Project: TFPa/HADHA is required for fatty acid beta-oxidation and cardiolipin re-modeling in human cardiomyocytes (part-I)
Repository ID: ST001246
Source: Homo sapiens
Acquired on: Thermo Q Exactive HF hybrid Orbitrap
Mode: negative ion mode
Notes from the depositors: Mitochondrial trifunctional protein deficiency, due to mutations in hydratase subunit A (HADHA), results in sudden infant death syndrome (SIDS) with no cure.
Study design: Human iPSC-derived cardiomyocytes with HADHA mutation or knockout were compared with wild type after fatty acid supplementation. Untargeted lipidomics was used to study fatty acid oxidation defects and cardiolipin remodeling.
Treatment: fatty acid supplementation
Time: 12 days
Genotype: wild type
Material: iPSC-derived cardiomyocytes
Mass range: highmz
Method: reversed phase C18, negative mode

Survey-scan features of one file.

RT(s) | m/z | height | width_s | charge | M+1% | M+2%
512 | 1577.9321 | 1.1e5 | 5 | 1 | 71 | -
512 | 1495.4731 | 9.7e4 | 3 | 1 | 61 | -
512 | 1476.2785 | 8.8e4 | 3 | 2 | 269 | -
512 | 1476.7191 | 8.6e4 | 2 | 2 | 285 | -
512 | 1483.9649 | 7.7e4 | 3 | - | - | -
512 | 1571.8941 | 5.0e4 | 1 | - | - | -
512 | 1542.9614 | 2.9e4 | 3 | - | - | -
513 | 1483.4623 | 1.3e5 | 1 | - | - | -
513 | 1656.9739 | 1.0e5 | 6 | - | - | -
513 | 1547.7573 | 2.5e4 | 2 | - | - | -
513 | 1642.9395 | 6.5e4 | 6 | - | - | -
513 | 1624.0010 | 4.6e4 | 2 | - | - | -
513 | 1462.9849 | 2.5e4 | 4 | - | - | -
513 | 1486.9725 | 2.0e4 | 2 | - | - | -
513 | 1482.0091 | 8.8e4 | 3 | - | - | -
513 | 1595.9483 | 7.3e4 | 6 | - | - | -
513 | 1411.9654 | 7.2e4 | 6 | - | - | -
513 | 1567.9697 | 1.4e5 | 5 | - | - | -
513 | 1576.9293 | 1.3e5 | 3 | - | - | -
513 | 1655.9677 | 1.2e5 | 5 | - | - | -
513 | 1611.9253 | 4.5e4 | 3 | - | - | -
513 | 1619.9409 | 4.2e4 | 1 | - | - | -
514 | 1538.9665 | 3.6e4 | 2 | - | - | -
514 | 1568.9694 | 3.4e4 | 1 | - | - | -
514 | 1597.9806 | 3.0e4 | 3 | - | - | -
514 | 1651.9362 | 2.5e4 | 3 | - | - | -
514 | 1223.9121 | 2.3e4 | 2 | - | - | -
514 | 1639.9391 | 8.3e4 | 6 | - | - | -
514 | 1625.0110 | 6.3e4 | 3 | 1 | 45 | -
514 | 1596.9540 | 6.1e4 | 3 | - | - | -
514 | 1412.9692 | 5.5e4 | 3 | - | - | -
514 | 1592.9337 | 3.9e4 | 2 | 1 | 102 | -
514 | 1420.9415 | 3.4e4 | 1 | - | - | -
514 | 1648.9712 | 1.2e5 | 4 | - | - | -
514 | 1637.9434 | 1.1e5 | 4 | - | - | -
514 | 1434.9653 | 4.9e4 | 2 | 1 | 50 | -
514 | 1720.9382 | 3.9e4 | 1 | - | - | -
515 | 1643.9441 | 4.2e4 | 3 | - | - | -
515 | 1658.9600 | 4.0e4 | 2 | 1 | 145 | -
515 | 1631.9352 | 3.5e4 | 2 | 1 | 108 | -
515 | 1601.9647 | 1.0e5 | 5 | 1 | 85 | 51
515 | 1649.9750 | 4.5e4 | 5 | 1 | 65 | -
515 | 1677.9575 | 4.4e4 | 4 | 1 | 74 | 103
515 | 1612.9302 | 3.4e4 | 3 | - | - | -
515 | 1697.9215 | 3.3e4 | 3 | - | - | -
515 | 1743.9825 | 3.2e4 | 2 | - | - | -
515 | 1723.9343 | 2.6e4 | 3 | 1 | 98 | -
515 | 1594.9488 | 2.6e4 | 2 | - | - | -
515 | 1585.9674 | 5.4e4 | 5 | - | - | -
515 | 1604.9464 | 3.6e4 | 5 | - | - | -
515 | 1597.9092 | 3.5e4 | 1 | 1 | 127 | -
515 | 1729.9719 | 3.3e4 | 1 | - | - | -
515 | 1715.9417 | 2.9e4 | 2 | 1 | 84 | -
515 | 1695.9135 | 2.8e4 | 2 | 1 | 79 | -
515 | 1737.9716 | 2.6e4 | 2 | 1 | 100 | -
515 | 1653.9239 | 2.6e4 | 3 | - | - | -
515 | 1588.9589 | 2.4e4 | 2 | - | - | -
515 | 1647.9676 | 1.2e5 | 6 | - | - | -
515 | 1638.9448 | 1.1e5 | 6 | - | - | -
515 | 1641.9336 | 8.6e4 | 5 | - | - | -
515 | 1664.9683 | 6.9e4 | 4 | 1 | 70 | -
515 | 1478.1776 | 2.2e4 | 3 | - | - | -
515 | 1623.9339 | 2.0e4 | 2 | - | - | -
515 | 1431.9700 | 7.8e4 | 4 | 1 | 85 | -
515 | 1613.8965 | 5.9e4 | 5 | 1 | 101 | -
515 | 1657.9769 | 5.9e4 | 6 | - | - | -
515 | 1683.9667 | 4.4e4 | 3 | 1 | 82 | -
515 | 1680.9393 | 4.1e4 | 4 | - | - | -
515 | 1482.9962 | 3.8e4 | 2 | 1 | 49 | -
515 | 1604.9648 | 3.4e4 | 5 | 1 | 116 | -
515 | 1744.9867 | 3.0e4 | 1 | - | - | -
515 | 1721.9360 | 2.8e4 | 3 | - | - | -
515 | 1618.9208 | 2.8e4 | 4 | - | - | -
515 | 1759.9585 | 2.4e4 | 1 | 1 | 82 | -
515 | 1745.9517 | 2.3e4 | 4 | 1 | 94 | 76
515 | 1543.9599 | 2.0e4 | 2 | - | - | -
516 | 1584.9597 | 1.4e5 | 6 | - | - | -
516 | 1640.9217 | 6.7e4 | 6 | - | - | -
516 | 1707.9381 | 1.7e4 | 3 | - | - | -
516 | 1457.9868 | 1.0e5 | 5 | - | - | -
516 | 1681.9550 | 2.9e4 | 3 | - | - | -
516 | 1698.8977 | 2.5e4 | 2 | - | - | -
516 | 1668.9405 | 2.4e4 | 2 | 1 | 119 | -
516 | 1587.9640 | 1.9e4 | 1 | - | - | -
516 | 1347.9292 | 1.8e4 | 1 | - | - | -
516 | 1704.9638 | 1.7e4 | 8 | - | - | -
517 | 1547.9726 | 4.9e4 | 2 | - | - | -
517 | 1591.9697 | 3.3e4 | 2 | - | - | -
517 | 1670.9521 | 2.2e4 | 3 | - | - | -
517 | 1731.9671 | 2.1e4 | 4 | - | - | -
517 | 1618.9391 | 2.0e4 | 3 | - | - | -
517 | 1725.9272 | 1.7e4 | 2 | - | - | -
517 | 1458.9890 | 8.8e4 | 4 | - | - | -
517 | 1459.9744 | 8.4e4 | 5 | 1 | 76 | -
517 | 1722.9252 | 2.1e4 | 2 | 1 | 108 | -
517 | 1548.3837 | 1.9e4 | 4 | - | - | -
517 | 1645.9545 | 1.8e4 | 1 | - | - | -
517 | 1666.9501 | 3.7e4 | 3 | 1 | 87 | -
517 | 1688.9949 | 2.9e4 | 2 | - | - | -
517 | 1703.9558 | 2.0e4 | 5 | - | - | -
519 | 1537.3532 | 5.2e4 | 4 | 1 | 68 | -
519 | 1629.9747 | 1.8e4 | 2 | - | - | -
519 | 1560.3745 | 4.8e4 | 3 | 1 | 144 | -
519 | 1543.3821 | 2.3e4 | 4 | - | - | -
519 | 1535.3544 | 6.6e4 | 3 | 1 | 81 | -
519 | 1544.3862 | 4.0e4 | 4 | 1 | 134 | -
519 | 1533.3554 | 3.4e4 | 3 | 1 | 121 | -
519 | 1487.9957 | 2.9e4 | 6 | - | - | -
520 | 1607.0045 | 9.3e4 | 8 | - | - | -
520 | 1486.9836 | 5.6e4 | 5 | - | - | -
520 | 1407.9728 | 4.5e4 | 5 | - | - | -
520 | 1592.9876 | 3.6e4 | 8 | - | - | -
520 | 1547.9835 | 3.5e4 | 6 | - | - | -
520 | 1688.0066 | 3.4e4 | 7 | - | - | -
520 | 1347.9343 | 3.2e4 | 5 | 1 | 77 | -
521 | 1376.9588 | 2.1e4 | 6 | - | - | -
521 | 1673.9853 | 2.1e4 | 9 | - | - | -
521 | 1589.0013 | 1.8e4 | 2 | - | - | -
521 | 1606.0026 | 9.5e4 | 8 | - | - | -
521 | 1608.9772 | 8.3e4 | 9 | - | - | -
521 | 1485.9793 | 6.5e4 | 5 | - | - | -
521 | 1545.9769 | 4.5e4 | 7 | 1 | 90 | -
521 | 1395.9306 | 4.1e4 | 7 | 1 | 84 | -
521 | 1408.9760 | 3.9e4 | 5 | - | - | -
521 | 1591.9893 | 3.8e4 | 6 | - | - | -
521 | 1689.0141 | 3.2e4 | 7 | 1 | 51 | -
521 | 1627.9837 | 2.6e4 | 7 | 1 | 79 | -
521 | 1681.9885 | 2.5e4 | 7 | 1 | 85 | -
521 | 1593.9961 | 2.1e4 | 4 | - | - | -
521 | 1668.9534 | 2.1e4 | 5 | - | - | -
521 | 1674.9919 | 2.0e4 | 7 | - | - | -
521 | 1456.9774 | 1.8e4 | 5 | - | - | -
521 | 1294.8708 | 1.7e4 | 4 | - | - | -
521 | 1607.9974 | 6.5e4 | 7 | - | - | -
522 | 1296.8852 | 5.7e4 | 6 | - | - | -
522 | 1298.8929 | 1.9e4 | 5 | 1 | 31 | -
522 | 1373.9491 | 1.2e5 | 8 | 1 | 89 | 40
522 | 1609.9776 | 6.8e4 | 9 | 1 | 51 | -
522 | 1433.9869 | 5.5e4 | 6 | 1 | 95 | -
522 | 1490.0229 | 2.4e4 | 4 | - | - | -
522 | 1661.9748 | 2.2e4 | 3 | - | - | -
522 | 1455.9737 | 2.0e4 | 4 | - | - | -
523 | 1270.8691 | 3.1e4 | 6 | 1 | 82 | -
523 | 1297.8889 | 5.2e4 | 6 | - | - | -
523 | 1690.9835 | 2.2e4 | 3 | - | - | -
524 | 1550.0135 | 1.3e5 | 4 | - | - | -
524 | 1552.0200 | 5.6e4 | 4 | - | - | -
524 | 1491.0235 | 2.2e4 | 5 | - | - | -
525 | 1551.0152 | 1.3e5 | 3 | - | - | -
525 | 1409.9833 | 4.6e4 | 5 | - | - | -
525 | 1588.9174 | 2.7e4 | 1 | - | - | -
525 | 1512.9708 | 1.9e4 | 4 | - | - | -
525 | 1553.0299 | 1.7e4 | 4 | - | - | -
525 | 1506.9223 | 7.6e4 | 4 | 1 | 78 | -
525 | 1593.9130 | 2.1e4 | 2 | 1 | 77 | -
525 | 1691.9661 | 2.0e4 | 3 | - | - | -
525 | 1411.9894 | 1.8e4 | 3 | - | - | -
525 | 1672.9206 | 1.7e4 | 3 | - | - | -
525 | 1656.9708 | 2.3e4 | 2 | 1 | 84 | -
526 | 1529.9420 | 5.0e4 | 3 | - | - | -
526 | 1628.9426 | 1.8e4 | 2 | - | - | -
526 | 1629.9222 | 2.0e4 | 3 | - | - | -
526 | 1588.9368 | 2.0e4 | 1 | - | - | -
526 | 1505.9213 | 6.7e4 | 5 | - | - | -
526 | 1611.9787 | 4.8e4 | 6 | 1 | 72 | -
526 | 1510.9480 | 3.8e4 | 4 | 1 | 97 | -
526 | 1437.0048 | 3.7e4 | 5 | - | - | -
526 | 1513.9678 | 3.3e4 | 7 | 1 | 76 | -
526 | 1508.9217 | 3.3e4 | 5 | 1 | 65 | -
526 | 1655.9525 | 3.2e4 | 6 | - | - | -
526 | 1431.0004 | 3.0e4 | 4 | - | - | -
526 | 1741.9533 | 2.0e4 | 2 | - | - | -
526 | 1723.9541 | 2.0e4 | 4 | - | - | -
526 | 1735.9539 | 1.8e4 | 3 | - | - | -
526 | 1425.3835 | 1.7e4 | 3 | 1 | 95 | -
526 | 1590.8990 | 4.1e4 | 4 | 1 | 99 | -
526 | 1569.9417 | 2.5e4 | 3 | 1 | 86 | -
526 | 1671.9156 | 2.2e4 | 4 | - | - | -
526 | 1693.9583 | 2.1e4 | 8 | - | - | -
526 | 1714.9607 | 1.9e4 | 2 | - | - | -
527 | 1607.9626 | 2.9e4 | 1 | - | - | -
527 | 1409.3602 | 2.4e4 | 2 | - | - | -
527 | 1322.9028 | 2.1e4 | 4 | - | - | -
527 | 1695.9428 | 2.2e4 | 3 | 1 | 85 | -
527 | 1593.9251 | 3.4e4 | 3 | - | - | -
527 | 1673.9057 | 2.2e4 | 3 | - | - | -
527 | 1627.9479 | 1.7e4 | 1 | - | - | -
527 | 1717.9323 | 2.0e4 | 3 | - | - | -
527 | 1564.9555 | 1.9e4 | 2 | - | - | -
527 | 1620.9246 | 1.9e4 | 1 | - | - | -
527 | 1410.9904 | 3.6e4 | 4 | - | - | -
527 | 1592.8987 | 3.2e4 | 4 | - | - | -
527 | 1410.3645 | 2.6e4 | 4 | 1 | 116 | 102
527 | 1642.9549 | 2.4e4 | 3 | - | - | -
527 | 1526.9149 | 2.3e4 | 3 | - | - | -
527 | 1601.9350 | 1.8e4 | 2 | - | - | -
528 | 1429.9943 | 1.1e5 | 6 | - | - | -
528 | 1623.9675 | 1.1e5 | 5 | - | - | -
528 | 1543.9691 | 9.9e4 | 6 | - | - | -
528 | 1632.9706 | 9.8e4 | 6 | 1 | 53 | -
528 | 1490.9460 | 8.4e4 | 6 | - | - | -
528 | 1613.9366 | 8.1e4 | 6 | 1 | 104 | 102
528 | 1538.9760 | 8.1e4 | 4 | - | - | -
528 | 1471.4733 | 6.0e4 | 4 | - | - | -
528 | 1618.9449 | 5.8e4 | 6 | - | - | -
528 | 1589.8937 | 5.1e4 | 4 | - | - | -
528 | 1625.9760 | 4.9e4 | 7 | 1 | 26 | -
528 | 1459.0087 | 4.4e4 | 4 | - | - | -
528 | 1653.9473 | 4.2e4 | 3 | 1 | 100 | -
528 | 1705.9724 | 4.1e4 | 4 | - | - | -
528 | 1656.9456 | 3.5e4 | 6 | - | - | -
528 | 1722.9598 | 3.2e4 | 3 | - | - | -
528 | 1719.9791 | 2.8e4 | 1 | 1 | 109 | -
528 | 1587.9722 | 2.7e4 | 2 | - | - | -
528 | 1698.9295 | 2.6e4 | 3 | - | - | -
528 | 1707.9720 | 2.6e4 | 1 | - | - | -
528 | 1548.9089 | 2.2e4 | 6 | - | - | -
528 | 1492.9487 | 2.0e4 | 5 | - | - | -
528 | 1528.9269 | 2.0e4 | 6 | - | - | -
528 | 1552.9375 | 7.5e4 | 5 | 1 | 89 | -
528 | 1563.9586 | 4.3e4 | 2 | - | - | -
528 | 1692.9550 | 2.3e4 | 5 | - | - | -
528 | 1599.9982 | 4.5e4 | 8 | 1 | 116 | -
528 | 1609.9472 | 2.7e4 | 1 | - | - | -
528 | 1547.9073 | 1.9e4 | 4 | - | - | -
529 | 1451.7203 | 4.4e4 | 5 | - | - | -
529 | 1608.9313 | 2.0e4 | 2 | - | - | -
529 | 1577.9769 | 1.3e5 | 8 | 1 | 84 | -
529 | 1535.9426 | 1.0e5 | 6 | - | - | -
529 | 1489.9405 | 9.7e4 | 5 | - | - | -
529 | 1639.9872 | 7.6e4 | 4 | - | - | -
529 | 1617.9267 | 7.6e4 | 7 | - | - | -
529 | 1452.2720 | 6.1e4 | 5 | - | - | -
529 | 1571.9516 | 5.6e4 | 4 | 1 | 82 | -
529 | 1453.7882 | 5.5e4 | 5 | - | - | -
529 | 1491.9485 | 5.3e4 | 4 | - | - | -
529 | 1472.4748 | 4.9e4 | 1 | - | - | -
529 | 1574.9094 | 4.3e4 | 4 | - | - | -
529 | 1636.9464 | 3.7e4 | 5 | - | - | -
529 | 1706.9689 | 3.4e4 | 2 | - | - | -
529 | 1427.8827 | 1.7e4 | 2 | - | - | -
530 | 1631.9696 | 1.1e5 | 5 | - | - | -
530 | 1640.9557 | 9.8e4 | 6 | - | - | -
530 | 1624.9746 | 9.4e4 | 6 | - | - | -
530 | 1484.4800 | 6.4e4 | 4 | 1 | 76 | -
530 | 1454.1749 | 5.9e4 | 4 | - | - | -
530 | 1517.9672 | 5.3e4 | 6 | - | - | -
530 | 1554.9363 | 5.0e4 | 5 | - | - | -
530 | 1544.9780 | 3.7e4 | 3 | - | - | -
530 | 1223.9120 | 3.5e4 | 2 | - | - | -
530 | 1296.8856 | 4.7e4 | 4 | - | - | -
530 | 1595.9562 | 4.0e4 | 1 | - | - | -
530 | 1699.9429 | 3.6e4 | 6 | 1 | 87 | -
531 | 1484.9784 | 5.8e4 | 3 | - | - | -
531 | 1477.7891 | 1.1e5 | 5 | 1 | 99 | 39
531 | 1731.9824 | 2.8e4 | 2 | - | - | -
531 | 1616.9163 | 6.3e4 | 10 | - | - | -
531 | 1598.9676 | 5.2e4 | 5 | - | - | -
531 | 1654.9562 | 3.3e4 | 2 | - | - | -
531 | 1379.9885 | 3.1e4 | 8 | - | - | -
531 | 1279.9916 | 2.9e4 | 6 | - | - | -
531 | 1478.2315 | 1.3e5 | 5 | 1 | 103 | 48
531 | 1515.9605 | 1.3e5 | 6 | - | - | -
531 | 1665.0082 | 1.1e5 | 6 | - | - | -
531 | 1649.9826 | 1.0e5 | 6 | - | - | -
531 | 1639.9604 | 9.8e4 | 3 | - | - | -
531 | 1658.9928 | 9.0e4 | 5 | - | - | -
531 | 1539.9856 | 6.6e4 | 1 | 1 | 48 | -
531 | 1479.2954 | 4.5e4 | 5 | 2 | 97 | -
531 | 1571.9570 | 4.3e4 | 2 | - | - | -
531 | 1498.4836 | 3.7e4 | 2 | - | - | -
531 | 1478.7322 | 3.6e4 | 1 | - | - | -
531 | 1566.0022 | 2.9e4 | 1 | - | - | -
532 | 1644.9474 | 5.4e4 | 8 | 1 | 73 | -
532 | 1685.9820 | 4.7e4 | 3 | - | - | -
532 | 1485.0018 | 4.2e4 | 3 | - | - | -
532 | 1732.9915 | 3.2e4 | 7 | - | - | -
532 | 1573.9133 | 3.5e4 | 7 | - | - | -
532 | 1570.9868 | 3.5e4 | 2 | - | - | -
532 | 1222.9111 | 3.0e4 | 2 | - | - | -
532 | 1627.0262 | 3.2e4 | 2 | - | - | -
533 | 1561.9578 | 1.2e5 | 5 | - | - | -
533 | 1516.9621 | 1.0e5 | 6 | - | - | -
533 | 1604.9836 | 1.0e5 | 4 | 1 | 55 | -
533 | 1650.9863 | 9.8e4 | 6 | 1 | 48 | -
533 | 1666.0090 | 9.1e4 | 4 | - | - | -
533 | 1594.0008 | 6.7e4 | 5 | - | - | -
533 | 1666.9790 | 6.3e4 | 5 | 1 | 99 | -
533 | 1679.9658 | 6.2e4 | 7 | 1 | 67 | -
533 | 1597.9650 | 5.9e4 | 6 | - | - | -
533 | 1634.9510 | 3.7e4 | 2 | 1 | 121 | -
533 | 1721.9522 | 3.1e4 | 4 | 1 | 90 | -
533 | 1715.9533 | 3.1e4 | 1 | - | - | -
533 | 1518.9706 | 2.5e4 | 6 | - | - | -
533 | 1646.9566 | 2.5e4 | 4 | - | - | -
533 | 1664.0061 | 1.1e5 | 5 | - | - | -
533 | 1641.9501 | 9.7e4 | 3 | - | - | -
533 | 1643.9410 | 9.6e4 | 5 | - | - | -
533 | 1657.9858 | 9.2e4 | 5 | - | - | -
533 | 1602.0002 | 6.4e4 | 4 | 1 | 83 | -
533 | 1589.0008 | 5.1e4 | 6 | 1 | 93 | -
533 | 1659.9839 | 4.9e4 | 6 | 1 | 82 | 98
533 | 1618.9266 | 4.5e4 | 3 | 1 | 97 | -
533 | 1690.0054 | 4.3e4 | 2 | - | - | -
533 | 1497.4830 | 4.0e4 | 2 | - | - | -
533 | 1669.9589 | 3.9e4 | 6 | 1 | 83 | 91
533 | 1599.9246 | 3.7e4 | 4 | 1 | 95 | -
533 | 1595.9837 | 3.6e4 | 2 | - | - | -
533 | 1414.9839 | 3.5e4 | 2 | - | - | -
533 | 1436.9829 | 3.2e4 | 2 | - | - | -
533 | 1725.9597 | 2.8e4 | 2 | - | - | -
533 | 1751.9756 | 2.6e4 | 2 | - | - | -
533 | 1683.9893 | 3.1e4 | 2 | - | - | -
533 | 1692.9811 | 3.0e4 | 2 | - | - | -
533 | 1748.9664 | 3.0e4 | 3 | 1 | 85 | -
533 | 1567.0102 | 2.7e4 | 1 | - | - | -
533 | 1511.0011 | 2.1e4 | 2 | - | - | -
533 | 1278.9793 | 1.7e4 | 2 | - | - | -
533 | 1645.9488 | 4.3e4 | 4 | - | - | -
533 | 1726.9592 | 2.7e4 | 2 | - | - | -
533 | 1748.9840 | 2.3e4 | 2 | 1 | 110 | -
533 | 1708.9588 | 2.2e4 | 1 | - | - | -
533 | 1603.9844 | 9.4e4 | 7 | - | - | -
533 | 1433.9868 | 8.6e4 | 5 | 1 | 89 | -
533 | 1610.0169 | 7.6e4 | 5 | - | - | -
533 | 1587.9786 | 7.0e4 | 5 | - | - | -
533 | 1547.9928 | 6.1e4 | 5 | 1 | 88 | -
533 | 1642.9340 | 6.0e4 | 6 | - | - | -
533 | 1595.0053 | 5.3e4 | 4 | - | - | -
533 | 1606.9696 | 3.9e4 | 4 | - | - | -
533 | 1615.9082 | 3.6e4 | 3 | - | - | -
533 | 1686.9863 | 3.2e4 | 3 | - | - | -
533 | 1688.9660 | 2.8e4 | 3 | - | - | -
533 | 1717.9571 | 2.7e4 | 2 | - | - | -
533 | 1628.0276 | 2.4e4 | 1 | - | - | -
533 | 1745.9929 | 2.4e4 | 2 | - | - | -
533 | 1596.9547 | 2.4e4 | 3 | - | - | -
534 | 1610.9936 | 1.0e5 | 5 | 1 | 83 | -
534 | 1681.9624 | 3.5e4 | 4 | 1 | 75 | -
534 | 1685.0015 | 3.4e4 | 4 | - | - | -
534 | 1676.0014 | 3.2e4 | 3 | - | - | -
534 | 1590.9906 | 3.0e4 | 1 | - | - | -
534 | 1743.9638 | 2.1e4 | 4 | 1 | 88 | -
534 | 1621.9655 | 2.0e4 | 4 | - | - | -
534 | 1693.9955 | 1.7e4 | 5 | - | - | -
534 | 1698.9347 | 3.0e4 | 2 | - | - | -
534 | 1630.9981 | 2.8e4 | 4 | - | - | -
534 | 1723.9577 | 2.4e4 | 3 | - | - | -
534 | 1707.9851 | 1.9e4 | 1 | - | - | -
534 | 1504.2030 | 1.9e4 | 2 | - | - | -
534 | 1747.0048 | 1.8e4 | 2 | - | - | -
535 | 1460.0025 | 1.2e5 | 7 | - | - | -
535 | 1617.9072 | 4.4e4 | 3 | 1 | 51 | -
535 | 1668.9649 | 4.0e4 | 6 | - | - | -
535 | 1413.9796 | 3.6e4 | 4 | - | - | -
535 | 1629.9951 | 3.4e4 | 5 | - | - | -
535 | 1687.9733 | 3.1e4 | 4 | - | - | -
535 | 1626.9394 | 2.1e4 | 2 | 1 | 80 | -
535 | 1222.9121 | 2.0e4 | 2 | - | - | -
535 | 1612.9940 | 4.1e4 | 6 | 1 | 49 | -
535 | 1504.2529 | 2.4e4 | 3 | 1 | 92 | -
535 | 1662.9470 | 2.4e4 | 4 | - | - | -
535 | 1724.9491 | 2.0e4 | 2 | - | - | -
535 | 1750.9627 | 1.9e4 | 2 | - | - | -
535 | 1727.9170 | 1.7e4 | 2 | - | - | -
535 | 1461.0068 | 1.1e5 | 7 | 1 | 61 | -
535 | 1741.9553 | 1.9e4 | 3 | - | - | -
535 | 1441.0014 | 6.2e4 | 5 | 1 | 50 | -
535 | 1691.0243 | 4.0e4 | 4 | 1 | 57 | -
535 | 1457.9860 | 1.9e4 | 2 | - | - | -
536 | 1439.9988 | 6.1e4 | 8 | - | - | -
537 | 1487.0207 | 3.0e4 | 6 | - | - | -
538 | 1486.0200 | 3.6e4 | 6 | - | - | -
538 | 1608.3763 | 3.0e4 | 3 | 1 | 125 | -
538 | 1482.9893 | 2.7e4 | 4 | - | - | -
538 | 1634.3938 | 2.9e4 | 4 | 1 | 145 | -
538 | 1607.3759 | 1.8e4 | 4 | - | - | -
539 | 1639.3940 | 1.9e4 | 4 | - | - | -
540 | 1488.0045 | 3.1e4 | 6 | 1 | 84 | 38
540 | 1466.0155 | 7.2e4 | 6 | 1 | 95 | 46
540 | 1409.9891 | 3.9e4 | 5 | 1 | 81 | -
540 | 1349.9508 | 2.9e4 | 7 | 1 | 84 | 45
540 | 1437.0087 | 4.0e4 | 9 | - | - | -
541 | 1493.0363 | 2.2e4 | 6 | - | - | -
542 | 1492.0346 | 2.7e4 | 5 | - | - | -
542 | 1436.0046 | 4.7e4 | 10 | - | - | -
542 | 1552.0318 | 3.8e4 | 6 | 1 | 111 | 51
542 | 1531.0491 | 1.1e5 | 7 | 1 | 42 | 14
544 | 1530.0451 | 1.2e5 | 8 | - | - | -
544 | 1397.9487 | 6.3e4 | 6 | - | - | -
544 | 1482.9241 | 2.5e4 | 5 | 1 | 76 | 43
544 | 1413.0056 | 2.5e4 | 5 | 1 | 44 | -
544 | 1506.9592 | 1.8e4 | 4 | - | - | -
545 | 1508.9399 | 7.4e4 | 6 | 1 | 77 | -
545 | 1398.9524 | 5.5e4 | 5 | - | - | -
545 | 1438.0156 | 3.9e4 | 7 | - | - | -
545 | 1614.0024 | 3.0e4 | 11 | - | - | -
545 | 1412.0029 | 2.6e4 | 9 | - | - | -
545 | 1522.0615 | 2.5e4 | 8 | - | - | -
545 | 1513.9762 | 2.4e4 | 7 | 1 | 57 | -
